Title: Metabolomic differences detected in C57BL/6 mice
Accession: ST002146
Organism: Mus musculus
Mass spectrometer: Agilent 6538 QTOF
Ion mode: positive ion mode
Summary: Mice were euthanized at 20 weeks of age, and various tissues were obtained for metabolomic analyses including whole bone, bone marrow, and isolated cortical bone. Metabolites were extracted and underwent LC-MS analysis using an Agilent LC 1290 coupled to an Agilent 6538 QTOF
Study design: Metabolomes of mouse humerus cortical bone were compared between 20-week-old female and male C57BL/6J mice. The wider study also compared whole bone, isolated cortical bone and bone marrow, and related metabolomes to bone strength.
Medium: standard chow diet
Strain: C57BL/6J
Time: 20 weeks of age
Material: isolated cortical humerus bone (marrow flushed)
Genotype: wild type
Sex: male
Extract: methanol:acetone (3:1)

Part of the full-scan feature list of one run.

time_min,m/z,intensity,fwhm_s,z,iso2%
12.29,110.941,2.1e3,159,-,-
12.31,555.101,2.2e3,7,-,-
12.31,126.965,2.1e3,29,-,-
12.31,139.100,1.6e3,10,-,-
12.31,162.123,1.5e3,34,-,-
12.31,213.886,1.5e3,26,-,-
12.31,132.899,1.0e3,45,-,-
12.33,137.102,3.3e3,11,-,-
12.33,102.127,2.1e3,16,-,-
12.33,161.101,1.4e3,11,-,-
12.33,238.863,1.1e3,27,-,-
12.35,166.128,1.6e3,83,-,-
12.35,297.164,1.3e3,18,-,-
12.35,172.856,1.3e3,19,-,-
12.38,174.874,1.2e3,12,-,-
12.40,266.170,1.1e3,8,-,-
12.44,114.088,1.4e3,42,-,-
12.44,564.109,1.4e3,8,-,-
12.49,143.991,2.6e3,19,-,-
12.49,114.914,2.6e3,12,-,-
12.51,285.276,2.0e3,27,-,-
12.56,572.908,1.6e3,7,-,-
12.56,221.874,1.1e3,26,-,-
12.58,572.716,2.6e3,10,-,-
12.58,204.884,1.6e3,18,-,-
12.58,132.063,1.5e3,14,-,-
12.58,139.104,1.1e3,14,-,-
12.60,231.905,2.7e3,75,-,-
12.65,172.089,1.3e3,33,-,-
12.67,581.715,2.8e3,5,-,-
12.69,305.148,1.9e3,80,-,-
12.72,581.514,1.8e3,10,-,-
12.72,215.119,1.2e3,19,-,-
12.72,262.129,1.0e3,23,-,-
12.76,226.152,1.3e3,37,-,-
12.78,137.106,3.4e3,44,-,-
12.78,246.857,1.1e3,23,-,-
12.81,590.522,2.1e3,10,-,-
12.81,243.936,1.3e3,15,-,-
12.81,116.102,1.2e3,12,-,-
12.81,175.118,1.1e3,45,-,-
12.83,172.856,1.1e3,11,-,-
12.85,126.957,2.0e3,14,-,-
12.85,139.100,1.2e3,12,-,-
12.85,437.183,1.1e3,22,-,-
12.85,267.261,1.1e3,11,-,-
12.88,158.066,1.1e3,10,-,-
12.90,120.964,2.9e3,12,-,-
12.90,162.916,2.3e3,67,-,-
12.90,305.154,1.9e3,16,-,-
12.90,324.886,1.1e3,57,-,-
12.92,102.127,1.8e3,30,-,-
12.92,179.904,1.2e3,19,-,-
12.94,599.131,1.6e3,7,-,-
12.97,239.234,1.1e3,16,-,-
12.99,599.327,2.1e3,8,-,-
12.99,288.918,1.8e3,82,-,-
12.99,116.928,1.5e3,64,-,-
13.01,217.097,4.5e3,22,-,-
13.01,157.886,1.1e3,7,-,-
13.06,126.965,1.6e3,26,-,-
13.06,608.137,1.3e3,12,-,-
13.06,607.143,1.2e3,12,-,-
13.08,608.334,1.9e3,5,-,-
13.08,245.095,1.3e3,30,-,-
13.08,606.937,1.0e3,8,-,-
13.10,607.931,2.0e3,8,-,-
13.10,164.925,1.7e3,124,-,-
13.10,175.915,1.1e3,40,-,-
13.13,120.964,2.3e3,20,-,-
13.13,285.271,1.8e3,25,-,-
13.13,244.915,1.7e3,33,-,-
13.15,114.955,2.0e3,11,-,-
13.15,172.089,1.3e3,16,-,-
13.15,250.174,1.1e3,54,-,-
13.15,258.247,1.1e3,14,-,-
13.17,124.963,3.7e3,166,-,-
13.17,158.972,1.4e3,11,-,-
13.17,113.105,1.1e3,11,-,-
13.22,111.940,2.1e3,30,-,-
13.22,616.536,1.1e3,8,-,-
13.24,615.949,1.8e3,8,-,-
13.24,148.110,1.5e3,35,-,-
13.24,517.780,1.4e3,8,-,-
13.24,173.076,1.1e3,57,-,-
13.26,243.936,1.1e3,26,-,-
13.28,120.968,2.3e3,16,-,-
13.33,625.550,1.2e3,11,-,-
13.33,157.886,1.1e3,26,-,-
13.35,107.965,6.6e3,511,-,-
13.38,102.127,1.4e3,10,-,-
13.38,525.118,1.1e3,7,-,-
13.40,197.915,1.8e3,8,-,-
13.40,246.857,1.4e3,22,-,-
13.40,121.086,1.0e3,27,-,-
13.44,134.940,1.1e3,10,-,-
13.47,634.752,1.4e3,14,-,-
13.47,259.108,1.1e3,16,-,-
13.49,634.550,1.7e3,7,-,-
13.49,633.762,1.2e3,8,-,-
13.49,195.909,1.0e3,22,-,-
13.51,102.127,1.5e3,7,-,-
13.51,633.552,1.2e3,7,-,-
13.53,120.964,2.3e3,7,-,-
13.56,217.103,3.6e3,57,-,-
13.56,126.961,2.1e3,15,-,-
13.56,301.134,1.9e3,74,-,-
13.56,245.095,1.2e3,23,-,-
13.56,197.910,1.1e3,26,-,-
13.58,137.102,2.4e3,14,-,-
13.58,285.271,2.0e3,31,-,-
13.60,114.914,1.9e3,10,-,-
13.62,643.350,1.5e3,10,-,-
13.62,643.147,1.4e3,8,-,-
13.65,120.968,2.2e3,10,-,-
13.65,1243.955,1.2e3,101,-,-
13.65,134.940,1.1e3,8,-,-
13.69,137.106,2.4e3,10,-,-
13.69,241.877,1.4e3,23,-,-
13.69,297.164,1.3e3,10,-,-
13.74,114.955,2.0e3,10,-,-
13.76,231.900,1.8e3,15,-,-
13.76,650.976,1.8e3,12,-,-
13.76,1221.974,1.4e3,68,-,-
13.76,547.295,1.4e3,14,-,-
13.76,213.881,1.3e3,16,-,-
13.76,652.157,1.3e3,8,-,-
13.76,148.110,1.3e3,11,-,-
13.78,214.136,2.1e3,26,-,-
13.78,102.127,1.3e3,8,-,-
13.78,547.132,1.3e3,10,-,-
13.78,149.021,1.1e3,8,-,-
13.81,124.959,3.4e3,12,-,-
13.83,137.958,2.3e3,23,-,-
13.83,250.174,1.2e3,20,-,-
13.83,172.861,1.0e3,14,-,-
13.85,126.961,2.6e3,25,-,-
13.85,305.148,1.5e3,19,-,-
13.85,216.918,1.2e3,34,-,-
13.87,217.097,4.1e3,59,-,-
13.87,137.102,2.7e3,8,-,-
13.87,114.914,1.7e3,16,-,-
13.87,553.807,1.2e3,11,-,-
13.90,160.176,1.2e3,12,-,-
13.92,201.883,1.4e3,18,-,-
13.92,111.943,1.4e3,20,-,-
13.94,102.951,2.0e3,25,-,-
13.94,130.155,1.9e3,30,-,-
13.94,141.957,1.7e3,8,-,-
13.94,243.936,1.5e3,71,-,-
13.94,128.948,1.3e3,53,-,-
13.97,220.932,1.4e3,60,-,-
13.99,285.276,2.0e3,18,-,-
14.01,244.910,1.8e3,10,-,-
14.01,158.959,1.7e3,30,-,-
14.03,561.807,1.6e3,8,-,-
14.03,109.099,1.2e3,22,-,-
14.06,561.972,1.8e3,8,-,-
14.06,218.915,1.5e3,22,-,-
14.06,297.158,1.2e3,11,-,-
14.10,108.961,2.5e3,11,-,-
14.10,141.953,2.1e3,27,-,-
14.12,137.106,2.4e3,15,-,-
14.12,569.309,1.9e3,10,-,-
14.12,678.375,1.2e3,11,-,-
14.15,110.056,1.3e3,12,-,-
14.17,148.110,1.5e3,30,-,-
14.17,238.863,1.3e3,31,-,-
14.17,240.953,1.2e3,18,-,-
14.19,130.998,1.6e3,26,-,-
14.19,569.143,1.5e3,7,-,-
14.19,369.345,1.1e3,19,-,-
14.22,217.103,3.4e3,18,-,-
14.22,353.263,2.5e3,236,1,-
14.26,143.995,2.5e3,40,-,-
14.26,137.962,2.1e3,41,-,-
14.26,215.119,1.2e3,19,-,-
14.28,267.113,1.3e3,64,-,-
14.31,137.106,2.6e3,19,-,-
14.33,576.309,1.1e3,8,-,-
14.35,137.102,3.1e3,26,-,-
14.35,576.484,1.7e3,10,-,-
14.35,110.067,1.1e3,18,-,-
14.35,218.915,1.1e3,59,-,-
14.35,175.915,1.1e3,34,-,-
14.37,128.948,1.3e3,29,-,-
14.37,267.261,1.2e3,11,-,-
14.40,138.101,8.2e3,7,-,-
14.40,195.909,1.2e3,38,-,-
14.40,583.982,1.1e3,12,-,-
14.42,198.909,1.5e3,56,-,-
14.42,143.991,1.4e3,10,-,-
14.44,105.068,1.2e3,18,-,-
14.44,246.857,1.1e3,15,-,-
14.44,161.981,1.0e3,16,-,-
14.46,132.899,1.2e3,99,-,-
14.49,158.972,1.6e3,14,-,-
14.51,111.940,1.9e3,30,-,-
14.51,175.118,1.2e3,64,-,-
14.51,270.912,1.1e3,53,-,-
